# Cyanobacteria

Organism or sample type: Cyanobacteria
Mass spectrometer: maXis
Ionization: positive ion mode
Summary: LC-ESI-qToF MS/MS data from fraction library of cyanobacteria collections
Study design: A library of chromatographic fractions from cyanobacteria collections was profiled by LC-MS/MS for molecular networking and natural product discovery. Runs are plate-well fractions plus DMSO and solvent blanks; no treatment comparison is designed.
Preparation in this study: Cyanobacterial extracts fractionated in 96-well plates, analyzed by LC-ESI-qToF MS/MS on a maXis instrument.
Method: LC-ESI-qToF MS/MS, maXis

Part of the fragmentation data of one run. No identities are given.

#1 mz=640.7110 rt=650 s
(638.481 999) / (569.304 451) /
(173.153 387) / (187.146 387) /
(137.135 367) / (145.088 367) /
(215.100 348) / (571.440 335) /
(637.967 335) / (555.468 329) /
(216.103 316) / (632.628 316) /
(159.964 296) / (208.133 284) /
(460.416 284) / (473.328 277) /
(302.219 271) / (586.529 271) /
(243.169 264) / (507.872 264) /
(553.383 264) / (123.118 258)

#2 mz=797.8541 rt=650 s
(795.501 999) / (491.262 286) /
(546.305 109) / (794.550 109) /
(493.274 104) / (492.264 102) /
(226.953 94) / (794.497 84) /
(543.292 77) / (545.311 76) /
(320.859 72) / (544.501 71) /
(666.004 64) / (307.226 57) /
(327.189 57) / (171.112 56) /
(131.084 55) / (484.208 54) /
(559.399 53) / (615.471 53) /
(675.386 53) / (234.190 52)

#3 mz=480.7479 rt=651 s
(441.292 999) / (228.228 900) /
(257.269 637) / (256.264 552) /
(284.291 480) / (442.304 460) /
(284.328 381) / (195.096 368) /
(298.306 368) / (371.182 348) /
(320.002 329) / (256.301 302) /
(479.230 296) / (242.286 289) /
(254.252 289) / (299.317 289) /
(374.244 283) / (447.309 276) /
(285.292 256) / (478.294 256) /
(66.091 250) / (473.731 250)

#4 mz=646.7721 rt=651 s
(643.477 999) / (442.872 795) /
(611.932 764) / (478.352 642) /
(323.271 591) / (644.328 571) /
(374.871 560) / (482.341 550) /
(614.926 540) / (264.268 530) /
(616.482 530) / (644.481 530) /
(419.292 520) / (371.157 510) /
(269.103 500) / (610.823 500) /
(263.169 489) / (275.126 489) /
(348.321 489) / (442.324 489) /
(611.418 489) / (287.832 479)

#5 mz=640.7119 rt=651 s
(586.510 999) / (637.988 949) /
(570.439 862) / (637.511 837) /
(249.220 724) / (167.117 662) /
(181.119 662) / (95.043 637) /
(330.216 624) / (307.194 612) /
(442.324 612) / (174.137 599) /
(575.512 599) / (638.485 599) /
(317.161 587) / (564.273 574) /
(605.401 562) / (638.428 562) /
(622.772 549) / (156.112 537) /
(339.208 537) / (229.120 525)

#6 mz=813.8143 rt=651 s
(745.485 999) / (746.486 518) /
(810.531 135) / (811.542 129) /
(747.488 110) / (469.282 86) /
(767.472 82) / (199.107 71) /
(809.534 69) / (195.121 68) /
(517.283 68) / (354.172 67) /
(518.280 67) / (183.071 66) /
(624.174 66) / (125.134 63) /
(811.480 61) / (811.654 61) /
(534.463 56) / (259.081 55) /
(511.439 55) / (680.413 55)

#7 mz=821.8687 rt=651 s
(819.505 999) / (545.305 455) /
(519.291 423) / (226.948 290) /
(789.526 278) / (543.299 262) /
(359.268 234) / (362.913 234) /
(597.412 201) / (817.577 201) /
(159.044 197) / (442.290 197) /
(517.280 197) / (631.368 193) /
(345.175 189) / (397.229 189) /
(117.068 185) / (310.172 185) /
(349.209 185) / (597.461 185) /
(699.365 185) / (379.230 181)

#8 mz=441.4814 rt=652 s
(439.376 999) / (439.507 739) /
(438.501 658) / (315.151 290) /
(359.736 192) / (259.300 182) /
(189.018 175) / (226.951 169) /
(372.159 169) / (97.064 165) /
(214.249 162) / (156.184 159) /
(177.085 155) / (314.992 148) /
(439.223 145) / (371.150 132) /
(372.959 132) / (439.440 132) /
(74.082 128) / (169.797 128) /
(242.208 125) / (401.281 125)

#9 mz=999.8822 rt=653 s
(795.503 999) / (796.505 319) /
(545.307 179) / (523.617 153) /
(953.464 151) / (797.521 142) /
(587.296 140) / (139.043 122) /
(491.261 116) / (896.614 108) /
(522.594 106) / (795.603 104) /
(299.071 102) / (349.214 98) /
(532.285 98) / (580.238 98) /
(713.450 96) / (817.481 96) /
(90.890 94) / (611.704 94) /
(507.201 92) / (549.291 92)

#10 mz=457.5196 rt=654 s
(455.272 999) / (127.051 927) /
(446.325 927) / (251.118 910) /
(187.064 892) / (371.170 838) /
(389.219 803) / (427.057 803) /
(455.319 803) / (137.060 785) /
(184.891 696) / (450.070 660) /
(387.168 642) / (420.327 642) /
(420.948 642) / (153.054 624) /
(320.864 624) / (393.209 624) /
(413.275 624)

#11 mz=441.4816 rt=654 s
(439.503 999) / (438.500 858) /
(286.321 177) / (439.378 165) /
(155.176 147) / (439.255 147) /
(214.249 144) / (403.320 125) /
(235.132 122) / (250.850 122) /
(371.155 116) / (315.146 113) /
(439.313 95)

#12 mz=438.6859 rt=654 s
(371.165 999) / (161.097 438) /
(185.885 423) / (108.090 399) /
(273.126 384) / (281.109 376) /
(215.267 369) / (180.105 353) /
(179.113 346) / (395.446 330) /
(214.248 323) / (372.160 323) /
(186.882 315) / (258.260 315) /
(181.106 307) / (355.139 284) /
(373.159 284) / (301.131 277)

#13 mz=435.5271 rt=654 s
(179.106 999) / (133.100 911) /
(161.095 624) / (180.111 546) /
(184.891 500) / (151.813 317) /
(433.259 302) / (135.114 297) /
(179.839 297) / (121.008 281) /
(107.083 265) / (197.119 255) /
(287.315 239) / (320.869 239) /
(369.180 239) / (205.178 224) /
(433.032 224) / (433.138 219) /
(151.113 208) / (433.230 208) /
(146.983 203) / (403.436 198)

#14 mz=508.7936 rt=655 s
(507.241 999) / (506.349 917) /
(282.282 847) / (442.315 658) /
(227.128 611) / (441.291 611) /
(187.040 564) / (475.313 564) /
(329.165 552) / (211.014 541) /
(128.109 529) / (172.100 529) /
(401.372 529) / (231.112 517) /
(437.241 505) / (402.976 494) /
(231.022 458) / (242.286 447) /
(224.201 435) / (290.790 435) /
(434.852 435) / (439.157 435)

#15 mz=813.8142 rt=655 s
(745.486 999) / (746.490 343) /
(491.255 146) / (747.501 125) /
(811.543 125) / (497.296 122) /
(547.396 95) / (259.081 84) /
(810.532 82) / (679.092 80) /
(625.417 78) / (811.494 78) /
(226.946 76) / (443.920 76) /
(495.290 76) / (543.319 71) /
(203.051 70) / (362.929 70) /
(298.998 68) / (768.461 68) /
(158.939 67) / (415.150 67)

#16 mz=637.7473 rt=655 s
(362.928 999) / (333.241 905) /
(635.493 616) / (158.965 572) /
(226.950 536) / (215.165 500) /
(635.229 471) / (96.919 463) /
(201.123 420) / (188.160 405) /
(213.010 405) / (634.421 398) /
(284.274 369) / (382.247 362) /
(632.559 362) / (349.254 355) /
(365.264 355) / (432.354 355) /
(435.367 355) / (337.262 348) /
(337.316 340) / (330.249 333)

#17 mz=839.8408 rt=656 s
(771.502 999) / (772.505 397) /
(773.502 182) / (226.953 174) /
(517.276 152) / (769.487 144) /
(770.493 140) / (774.510 109) /
(495.294 74) / (362.934 73) /
(821.917 73) / (837.547 67) /
(566.904 63) / (498.898 62) /
(585.446 62) / (336.239 59) /
(793.478 59) / (835.536 57) /
(299.085 52) / (243.092 51) /
(518.272 51) / (595.341 51)

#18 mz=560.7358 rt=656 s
(311.257 999) / (233.192 362) /
(558.558 362) / (171.135 296) /
(159.126 291) / (557.431 285) /
(285.258 280) / (542.474 255) /
(254.186 245) / (543.441 240) /
(139.078 234) / (90.977 229) /
(357.287 224) / (187.151 219) /
(235.199 219) / (252.052 219) /
(260.111 214) / (145.097 209) /
(420.233 209) / (543.488 209) /
(544.019 209) / (552.938 209)

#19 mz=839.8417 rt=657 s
(771.502 999) / (772.504 734) /
(769.491 146) / (226.952 127) /
(495.296 123) / (517.275 120) /
(773.509 105) / (430.907 100) /
(774.511 75) / (837.541 70) /
(702.864 69) / (494.566 68) /
(158.964 67) / (299.076 64) /
(837.580 62) / (259.066 59) /
(836.629 55) / (772.645 54) /
(836.549 53) / (588.482 51) /
(496.293 50) / (161.025 48)

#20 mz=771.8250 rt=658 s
(517.276 999) / (769.488 924) /
(495.293 650) / (226.951 619) /
(518.278 410) / (496.295 259) /
(519.295 163) / (158.964 146) /
(769.570 144) / (430.913 143) /
(498.898 132) / (491.263 118) /
(570.450 113) / (185.041 109) /
(492.278 100) / (333.241 90) /
(395.280 90) / (566.879 89) /
(362.924 88) / (520.297 84) /
(634.869 77) / (241.200 74)

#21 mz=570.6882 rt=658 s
(567.361 999) / (568.463 974) /
(152.032 690) / (402.002 690) /
(514.134 690) / (158.965 641) /
(123.109 617) / (311.259 617) /
(568.340 604) / (418.326 580) /
(187.089 567) / (476.141 567) /
(177.111 555) / (364.754 555) /
(411.307 555) / (551.045 555) /
(167.142 542) / (180.057 542) /
(550.456 542) / (544.887 518) /
(520.447 506) / (529.332 506)

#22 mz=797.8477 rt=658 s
(795.505 999) / (519.281 328) /
(491.266 270) / (545.305 201) /
(484.322 157) / (545.352 157) /
(546.304 153) / (560.498 149) /
(570.440 147) / (258.106 121) /
(794.562 117) / (153.122 109) /
(121.102 103) / (263.128 101) /
(650.987 101) / (479.966 99) /
(173.046 97) / (505.221 95) /
(252.874 91) / (400.260 91) /
(461.322 89) / (137.132 87)

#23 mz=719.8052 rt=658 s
(717.479 999) / (717.565 644) /
(716.567 565) / (470.293 471) /
(717.376 471) / (717.799 427) /
(549.486 420) / (716.694 398) /
(494.371 384) / (327.160 362) /
(689.157 362) / (586.432 355) /
(684.437 355) / (508.334 348) /
(656.283 348) / (361.133 340) /
(422.144 340) / (305.170 333) /
(393.229 333) / (716.622 326) /
(347.192 319) / (317.203 311)

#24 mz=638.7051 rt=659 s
(570.449 999) / (571.451 628) /
(572.461 146) / (226.949 119) /
(635.442 83) / (592.430 77) /
(362.927 66) / (341.216 63) /
(360.272 63) / (185.137 57) /
(230.109 57) / (583.482 57) /
(200.953 56) / (230.925 56) /
(292.162 56) / (259.229 55) /
(359.287 55) / (142.943 54) /
(109.098 52) / (619.499 52) /
(636.340 52) / (137.137 50)

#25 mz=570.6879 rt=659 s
(523.592 999) / (226.950 986) /
(469.867 794) / (568.559 794) /
(312.166 730) / (124.085 691) /
(568.189 679) / (540.336 666) /
(219.085 653) / (457.331 653) /
(489.684 653) / (568.018 653) /
(161.018 640) / (180.063 627) /
(501.383 627) / (568.611 602) /
(243.173 589) / (319.241 589) /
(376.824 589) / (418.417 576) /
(421.830 576) / (479.308 576)

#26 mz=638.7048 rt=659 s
(570.451 999) / (571.454 371) /
(592.431 138) / (572.457 91) /
(635.497 89) / (569.334 64) /
(365.211 55) / (501.895 53) /
(552.434 53) / (226.951 51) /
(636.525 51) / (593.436 47) /
(515.349 46) / (296.327 45) /
(561.285 45) / (303.210 45) /
(428.786 45) / (527.357 44) /
(97.062 42) / (219.138 42) /
(227.953 42) / (287.228 42)

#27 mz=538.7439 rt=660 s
(264.268 999) / (520.511 712) /
(521.514 464) / (265.272 277) /
(536.613 210) / (252.270 187) /
(536.573 171) / (282.281 157) /
(536.470 111) / (535.471 110) /
(502.500 102) / (283.283 84) /
(236.238 66) / (535.265 61) /
(144.138 52) / (442.286 52) /
(458.971 51) / (248.730 50) /
(96.082 49) / (503.498 49) /
(151.147 48) / (441.314 45)

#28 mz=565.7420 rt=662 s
(563.500 999) / (362.927 80) /
(562.509 75) / (226.952 68) /
(430.906 61) / (158.962 54)

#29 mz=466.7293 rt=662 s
(233.752 999) / (270.311 978) /
(131.105 919) / (244.148 879) /
(242.294 839) / (158.097 819) /
(181.093 819) / (214.262 819) /
(424.459 819) / (463.772 819) /
(465.208 819) / (252.884 799) /
(464.281 799) / (227.110 779) /
(464.452 759) / (150.022 719) /
(223.110 719) / (297.740 719) /
(463.103 719)

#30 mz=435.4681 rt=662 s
(433.251 999) / (433.199 856) /
(242.286 803) / (329.968 785) /
(378.979 785) / (295.184 731) /
(158.964 714) / (309.112 714) /
(365.364 714) / (421.268 695) /
(373.348 660) / (268.298 642) /
(184.884 624) / (320.868 624) /
(341.265 624)

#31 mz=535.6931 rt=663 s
(264.267 999) / (520.509 902) /
(265.272 168) / (521.515 163) /
(252.267 142) / (532.358 113) /
(262.252 108) / (236.236 88) /
(521.465 85) / (284.329 83) /
(521.575 81) / (252.236 70) /
(400.286 70) / (503.504 70) /
(533.420 66) / (282.306 64) /
(441.295 64) / (532.429 63) /
(533.394 63) / (533.480 63) /
(237.261 62) / (453.783 62)

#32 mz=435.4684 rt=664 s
(433.259 999) / (433.316 701) /
(190.944 636) / (330.941 623) /
(278.142 584) / (371.173 571) /
(429.703 571) / (111.111 545) /
(252.881 519) / (433.206 519) /
(226.972 506) / (433.166 506) /
(433.369 506) / (149.026 493) /
(150.024 467) / (297.981 467) /
(301.979 467) / (155.070 454) /
(293.109 454) / (293.178 454) /
(388.345 454) / (321.861 363)

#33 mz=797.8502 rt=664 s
(795.505 999) / (517.282 659) /
(335.265 613) / (495.298 426) /
(341.210 420) / (793.547 406) /
(157.101 386) / (594.446 380) /
(433.290 373) / (519.289 373) /
(389.864 353) / (119.088 333) /
(158.969 320) / (329.213 320) /
(212.115 306) / (465.191 306) /
(525.231 306) / (185.037 300) /
(369.296 300) / (426.310 300) /
(652.829 300) / (794.569 293)

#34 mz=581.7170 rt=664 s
(578.413 999) / (579.489 840) /
(492.546 738) / (532.530 658) /
(133.106 591) / (282.339 568) /
(337.270 568) / (579.363 500) /
(313.265 488) / (498.225 488) /
(539.335 477) / (540.339 477) /
(562.574 477) / (263.247 466) /
(279.235 466) / (429.270 466) /
(329.166 454) / (419.424 454) /
(480.548 454) / (578.632 454) /
(236.232 443) / (563.500 443)

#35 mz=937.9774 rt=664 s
(771.507 999) / (772.515 313) /
(522.598 301) / (521.305 252) /
(491.267 197) / (935.596 194) /
(226.960 187) / (773.512 178) /
(798.522 166) / (829.565 163) /
(405.130 157) / (776.547 157) /
(510.272 154) / (435.297 141) /
(887.529 141) / (894.461 141) /
(541.240 138) / (497.355 135) /
(547.382 135) / (712.384 132) /
(737.094 132) / (783.284 132)

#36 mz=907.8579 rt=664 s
(771.505 999) / (772.509 468) /
(773.516 177) / (904.568 91) /
(491.263 86) / (521.310 73) /
(774.521 55) / (903.563 51) /
(626.277 49) / (520.249 48) /
(523.321 47) / (563.349 44) /
(770.500 43) / (494.561 42)

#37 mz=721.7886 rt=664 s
(719.490 999) / (718.822 387) /
(719.822 227) / (631.397 216) /
(685.438 197) / (632.404 186) /
(595.431 179) / (648.396 174) /
(549.355 168) / (455.278 155) /
(550.361 142) / (608.414 119) /
(607.397 116) / (399.172 110) /
(327.159 108) / (271.125 100) /
(719.419 99) / (702.486 94) /
(689.484 85) / (612.479 80) /
(132.088 78) / (383.246 78)

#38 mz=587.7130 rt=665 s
(337.275 999) / (569.453 525) /
(307.221 470) / (495.413 465) /
(285.239 396) / (201.168 383) /
(338.275 375) / (189.163 340) /
(215.178 340) / (231.173 340) /
(584.901 310) / (397.312 301) /
(289.253 289) / (148.126 280) /
(261.224 271) / (443.316 263) /
(570.455 258) / (231.197 254) /
(340.305 254) / (131.089 246) /
(147.115 241) / (151.146 237)

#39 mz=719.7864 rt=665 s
(631.397 999) / (607.396 434) /
(632.389 434) / (590.393 407) /
(717.515 322) / (716.574 310) /
(717.463 276) / (608.406 270) /
(271.133 258) / (413.226 246) /
(717.575 237) / (549.354 213) /
(455.270 203) / (469.271 203) /
(493.267 203) / (589.382 203) /
(701.461 203) / (381.228 197) /
(151.149 191) / (359.183 182) /
(219.091 179) / (716.505 176)

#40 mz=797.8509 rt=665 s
(517.277 999) / (795.512 950) /
(521.309 490) / (794.572 465) /
(519.272 441) / (539.340 372) /
(518.281 357) / (793.540 348) /
(119.050 250) / (277.136 250) /
(339.153 250) / (544.251 245) /
(151.112 235) / (730.413 235) /
(211.144 230) / (463.067 230) /
(585.440 230) / (121.025 225) /
(359.298 225) / (411.271 220) /
(550.941 220) / (129.066 215)

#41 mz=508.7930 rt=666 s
(506.544 999) / (505.435 965) /
(313.345 930) / (499.957 913) /
(225.081 844) / (441.328 792) /
(396.182 775) / (492.543 740) /
(270.312 706) / (467.794 689) /
(254.274 672) / (256.296 672) /
(266.943 672) / (173.043 655) /
(488.535 637) / (421.213 620) /
(467.346 620) / (505.416 620) /
(352.802 603) / (256.256 482) /
(506.419 465)

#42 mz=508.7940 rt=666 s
(371.163 999) / (506.565 747) /
(324.299 703) / (506.811 615) /
(455.507 582) / (499.117 549) /
(256.313 516) / (282.328 505) /
(453.797 505) / (506.342 505) /
(226.944 494) / (257.298 494) /
(351.224 494) / (347.668 472) /
(284.290 461) / (475.369 461) /
(236.238 450) / (287.825 450) /
(336.929 450) / (438.236 450) /
(339.212 439) / (505.343 439)

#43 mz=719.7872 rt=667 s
(581.473 999) / (469.276 974) /
(631.404 872) / (717.458 854) /
(716.801 837) / (493.277 828) /
(590.394 820) / (549.355 794) /
(607.404 666) / (494.270 632) /
(716.602 581) / (285.236 572) /
(632.396 513) / (717.548 504) /
(357.246 470) / (357.204 461) /
(514.888 453) / (716.503 453) /
(283.232 444) / (582.474 444) /
(623.388 444) / (235.204 436)

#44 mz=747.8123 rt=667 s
(745.482 999) / (497.309 218) /
(355.251 207) / (745.570 163) /
(313.278 158) / (711.372 145) /
(492.272 143) / (315.194 136) /
(745.831 127) / (489.245 125) /
(204.054 110) / (467.548 106) /
(160.924 103) / (261.239 101) /
(371.253 101) / (686.668 101) /
(506.421 99) / (420.372 94) /
(581.483 92) / (613.334 92) /
(121.109 90) / (283.205 90)

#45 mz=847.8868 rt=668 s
(545.306 999) / (543.290 436) /
(546.313 272) / (547.297 259) /
(845.600 207) / (845.536 196) /
(175.149 171) / (430.915 171) /
(544.298 166) / (201.082 155) /
(205.198 150) / (158.964 147) /
(259.082 147) / (332.179 144) /
(245.228 142) / (95.088 139) /
(783.511 139) / (177.143 136) /
(778.566 136) / (844.052 136) /
(97.025 133) / (163.110 133)

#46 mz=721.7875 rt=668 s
(719.496 999) / (685.434 452) /
(469.278 355) / (493.279 294) /
(568.379 276) / (549.346 264) /
(567.366 244) / (550.358 238) /
(718.818 232) / (719.817 232) /
(685.502 200) / (383.255 188) /
(309.241 185) / (719.598 185) /
(701.474 182) / (91.051 176) /
(379.164 176) / (613.846 173) /
(631.413 167) / (510.338 164) /
(719.395 164) / (472.917 159)

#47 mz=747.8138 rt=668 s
(745.484 999) / (709.385 418) /
(137.131 268) / (497.302 264) /
(744.540 257) / (187.173 253) /
(245.165 229) / (469.265 229) /
(285.218 213) / (124.090 209) /
(744.833 209) / (714.534 205) /
(733.342 205) / (399.230 189) /
(285.090 186) / (381.236 186) /
(355.279 178) / (455.312 178) /
(221.119 174) / (250.059 174) /
(356.231 174) / (389.348 174)

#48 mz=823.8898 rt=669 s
(821.520 999) / (821.591 818) /
(567.309 534) / (226.954 444) /
(701.404 430) / (355.285 416) /
(435.275 395) / (729.188 395) /
(162.110 388) / (195.110 388) /
(128.069 382) / (571.309 382) /
(255.208 375) / (347.189 368) /
(147.111 361) / (219.141 361) /
(491.257 361) / (754.566 361) /
(417.249 354) / (291.044 347) /
(519.331 347) / (804.553 347)

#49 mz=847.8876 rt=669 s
(545.306 999) / (543.293 850) /
(544.295 443) / (845.603 343) /
(226.951 199) / (546.312 189) /
(845.556 161) / (359.250 149) /
(845.084 144) / (455.308 140) /
(644.488 137) / (321.248 133) /
(146.115 130) / (521.691 130) /
(216.167 128) / (287.235 128) /
(414.270 125) / (521.427 125) /
(566.149 125) / (147.115 123) /
(543.224 118) / (812.036 118)

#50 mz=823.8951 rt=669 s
(821.538 999) / (820.474 420) /
(545.302 335) / (219.084 318) /
(109.104 312) / (822.348 312) /
(181.097 295) / (599.411 290) /
(819.522 290) / (158.959 278) /
(781.393 278) / (553.480 273) /
(582.419 273) / (171.125 267) /
(407.293 261) / (761.573 261) /
(515.257 250) / (515.889 250) /
(567.305 250) / (568.305 250) /
(503.245 238) / (511.291 238)

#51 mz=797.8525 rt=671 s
(495.291 999) / (543.293 324) /
(496.298 205) / (493.281 161) /
(545.302 153) / (544.293 125) /
(311.255 113) / (795.499 99) /
(494.278 70) / (243.085 55) /
(497.301 52) / (794.601 48) /
(185.041 47) / (473.307 44) /
(635.456 44)

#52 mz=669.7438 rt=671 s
(667.502 999) / (667.394 617) /
(666.452 600) / (668.117 521) /
(312.225 513) / (666.519 452) /
(666.982 452) / (223.061 443) /
(667.330 409) / (224.129 400) /
(248.137 400) / (481.571 400) /
(666.805 400) / (309.990 391) /
(332.117 391) / (428.233 391) /
(667.720 391) / (593.271 374) /
(623.522 374) / (158.964 365) /
(211.135 365) / (226.949 365)

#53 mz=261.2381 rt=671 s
(259.112 999) / (219.105 960) /
(237.101 960) / (173.111 922) /
(259.088 883) / (220.108 826) /
(178.980 672) / (259.152 672)

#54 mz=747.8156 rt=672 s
(495.293 999) / (493.278 682) /
(467.259 534) / (496.293 372) /
(494.282 340) / (311.255 230) /
(745.841 229) / (522.308 209) /
(203.046 189) / (309.242 187) /
(709.378 177) / (283.230 171) /
(468.261 161) / (745.488 159) /
(744.558 145) / (235.210 143) /
(710.378 141) / (185.041 137) /
(561.402 123) / (744.619 123) /
(469.261 121) / (744.834 119)

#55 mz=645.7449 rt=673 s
(180.059 999) / (417.315 827) /
(474.310 773) / (502.348 773) /
(331.707 655) / (327.293 612) /
(516.361 612) / (604.328 602) /
(628.613 591) / (205.090 569) /
(507.132 559) / (490.384 548) /
(611.959 548) / (614.486 548) /
(167.057 526) / (168.059 526) /
(475.308 516) / (171.065 494) /
(628.470 494) / (143.994 483) /
(169.030 483) / (176.077 483)

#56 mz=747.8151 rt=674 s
(493.277 999) / (495.295 788) /
(467.265 753) / (226.952 584) /
(709.377 450) / (745.569 423) /
(311.256 396) / (494.275 369) /
(355.260 327) / (315.198 323) /
(495.572 307) / (185.041 304) /
(745.494 304) / (494.559 292) /
(309.240 288) / (521.309 280) /
(744.831 277) / (710.383 261) /
(745.439 261) / (175.136 254) /
(373.266 246) / (497.300 238)

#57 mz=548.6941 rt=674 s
(545.366 999) / (546.458 969) /
(546.881 719) / (133.101 540) /
(330.227 509) / (507.926 470) /
(546.368 459) / (485.356 450) /
(533.948 450) / (546.128 450) /
(121.102 439) / (244.225 439) /
(258.128 439) / (326.312 439) /
(412.413 439) / (501.355 439) /
(184.882 430) / (355.694 420) /
(464.530 420) / (515.547 420) /
(494.446 410) / (163.059 400)

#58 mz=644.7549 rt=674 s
(327.198 999) / (545.452 889) /
(640.948 867) / (474.315 757) /
(446.318 746) / (168.057 626) /
(362.257 604) / (153.095 593) /
(462.344 593) / (152.033 560) /
(225.116 549) / (331.222 538) /
(222.111 527) / (642.939 527) /
(404.299 516) / (625.446 516) /
(641.937 516) / (143.086 505) /
(192.102 505) / (198.978 505) /
(306.893 505) / (345.274 494)

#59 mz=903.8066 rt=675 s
(769.479 999) / (226.951 931) /
(838.839 752) / (566.884 743) /
(362.934 735) / (771.491 735) /
(901.626 683) / (607.263 641) /
(538.265 632) / (498.900 581) /
(452.485 572) / (430.916 563) /
(491.260 521) / (781.621 504) /
(362.283 478) / (521.314 461) /
(833.508 453) / (492.805 436) /
(522.602 436) / (702.868 436) /
(605.285 427) / (773.525 427)

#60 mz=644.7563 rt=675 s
(640.940 999) / (641.437 906) /
(208.096 821) / (477.336 677) /
(418.294 661) / (642.493 576) /
(474.310 567) / (516.380 542) /
(346.266 483) / (583.446 449) /
(206.120 440) / (640.440 440) /
(334.256 432) / (150.067 415) /
(390.306 415) / (476.332 415) /
(559.192 415) / (331.196 398) /
(371.156 398) / (352.152 390) /
(455.306 381) / (210.066 373)

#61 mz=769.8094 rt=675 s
(226.949 999) / (519.290 735) /
(491.261 702) / (498.898 401) /
(566.888 392) / (158.963 347) /
(521.310 342) / (493.271 310) /
(430.912 305) / (698.495 273) /
(362.922 248) / (538.347 248) /
(231.088 235) / (561.519 235) /
(736.037 231) / (149.099 227) /
(767.529 227) / (246.228 211) /
(567.073 211) / (421.257 206) /
(95.084 194) / (307.224 194)

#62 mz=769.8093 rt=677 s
(491.262 999) / (226.947 612) /
(498.899 539) / (521.305 411) /
(519.285 390) / (699.484 362) /
(634.866 354) / (307.225 349) /
(767.520 337) / (492.269 321) /
(430.909 275) / (767.601 267) /
(174.105 255) / (766.565 255) /
(537.322 251) / (767.459 243) /
(304.242 238) / (636.486 234) /
(307.147 222) / (702.429 222) /
(632.540 214) / (185.061 210)

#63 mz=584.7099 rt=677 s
(582.910 999) / (582.412 571) /
(485.359 478) / (156.074 298) /
(315.952 292) / (400.219 286) /
(515.763 286) / (251.186 279) /
(519.035 273) / (158.962 261) /
(378.884 261) / (582.501 261) /
(400.900 255) / (432.269 255) /
(361.261 248) / (537.540 248) /
(581.635 248) / (136.111 242) /
(473.482 242) / (486.372 242) /
(551.380 242) / (298.312 236)
